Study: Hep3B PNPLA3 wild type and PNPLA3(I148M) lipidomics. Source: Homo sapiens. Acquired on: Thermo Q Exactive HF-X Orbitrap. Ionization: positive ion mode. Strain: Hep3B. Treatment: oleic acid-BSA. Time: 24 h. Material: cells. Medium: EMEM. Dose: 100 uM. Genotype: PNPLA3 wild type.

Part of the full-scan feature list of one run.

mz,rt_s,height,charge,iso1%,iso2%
847.6781,1152,2.5e6,-,-,-
571.4608,1152,8.3e5,-,-,-
811.9184,1152,7.0e5,-,-,-
1649.3683,1152,5.4e5,-,-,-
915.6834,1153,4.1e6,1,52,-
950.7792,1153,2.4e6,1,68,29
1669.4286,1153,1.4e6,1,118,74
1593.3957,1153,1.3e6,1,118,76
1643.4116,1153,9.9e5,1,99,78
1701.4007,1153,9.3e5,-,-,-
716.5512,1153,8.7e5,-,-,-
877.7273,1153,7.5e5,-,-,-
1674.3831,1153,6.1e5,1,139,100
926.7742,1153,5.5e5,-,-,-
550.4909,1154,2.2e6,-,-,-
1695.4433,1154,1.1e6,1,131,76
1746.4648,1154,7.8e5,-,-,-
1625.3711,1154,7.2e5,-,-,-
1647.4280,1154,7.0e5,-,-,-
597.4869,1154,6.0e5,-,-,-
523.4718,1154,1.7e6,1,42,-
214.4656,1154,1.4e6,-,-,-
411.3615,1154,1.1e6,-,-,-
595.4720,1154,8.7e5,-,-,-
787.6075,1154,8.1e5,-,-,-
864.7646,1154,5.7e5,-,-,-
204.6819,1154,5.4e5,-,-,-
824.6815,1155,6.5e6,-,-,-
839.6517,1155,4.0e6,1,57,24
874.7492,1155,3.5e6,1,53,18
573.4874,1155,2.2e6,1,52,-
860.7690,1155,1.4e6,1,65,-
1619.4116,1155,1.3e6,1,111,75
384.3255,1155,1.2e6,-,-,-
1598.3504,1155,7.8e5,1,117,-
330.2635,1155,5.5e5,-,-,-
1454.0099,1156,5.2e6,1,99,41
519.4403,1156,3.2e6,1,41,-
601.5185,1156,3.1e6,1,43,-
1475.9873,1156,2.7e6,1,78,51
724.6807,1156,1.6e6,-,-,-
885.6728,1157,7.3e6,1,61,21
901.6457,1157,2.5e6,1,72,35
936.7427,1157,2.5e6,1,68,-
781.6124,1157,2.0e6,-,-,-
671.5026,1157,1.8e6,-,-,-
603.4408,1157,1.8e6,-,-,-
535.3774,1157,1.7e6,-,-,-
713.5493,1157,1.2e6,-,-,-
399.2519,1157,1.0e6,-,-,-
645.4882,1157,1.0e6,-,-,-
1655.3888,1157,1.0e6,1,132,70
591.4397,1157,9.7e5,-,-,-
455.3149,1157,9.2e5,-,-,-
739.5685,1157,8.8e5,-,-,-
577.4248,1157,8.3e5,-,-,-
523.3778,1157,7.8e5,-,-,-
727.5646,1157,7.6e5,-,-,-
546.2846,1157,7.4e5,-,-,-
740.5710,1157,7.0e5,-,-,-
1250.1361,1158,1.8e6,1,87,-
991.7132,1158,1.3e6,1,73,-
467.3155,1158,1.2e6,-,-,-
1267.1545,1158,1.2e6,1,75,-
659.5047,1158,1.1e6,-,-,-
1681.4067,1158,1.1e6,1,153,-
959.7876,1158,1.0e6,-,-,-
1708.4286,1158,7.6e5,1,88,-
551.5005,1158,6.6e5,-,-,-
975.7412,1159,2.9e6,1,67,-
945.8228,1159,1.6e6,-,-,-
1407.0050,1159,8.8e5,1,74,-
856.7385,1160,6.2e6,1,60,-
949.7252,1160,2.0e6,-,-,-
1001.7537,1160,1.4e6,1,65,-
1024.8189,1160,1.0e6,-,-,-
965.6989,1160,8.2e5,-,-,-
886.7874,1160,7.6e5,-,-,-
1433.0216,1161,3.0e6,1,80,32
886.7469,1161,1.8e6,1,71,-
866.7790,1161,1.6e6,1,54,-
958.7850,1161,1.3e6,-,-,-
860.7319,1161,7.1e5,1,78,-
865.6671,1162,3.6e6,1,65,-
720.6506,1162,6.5e5,-,-,-
1497.0511,1162,3.8e6,1,79,39
900.7650,1162,3.1e6,1,57,20
812.6806,1162,1.8e6,-,-,-
759.6721,1162,1.3e6,-,-,-
915.6838,1163,4.8e6,1,53,-
950.7830,1163,3.1e6,-,-,-
545.4557,1163,2.5e6,1,42,-
785.6620,1163,2.4e6,1,52,-
937.7787,1163,2.4e6,1,74,-
599.5029,1163,1.4e6,1,61,-
1672.4437,1163,1.2e6,-,-,-
801.6354,1163,8.9e5,-,-,-
1608.4174,1163,8.8e5,-,-,-
1753.4389,1163,7.2e5,-,-,-
1695.4440,1163,6.3e5,-,-,-
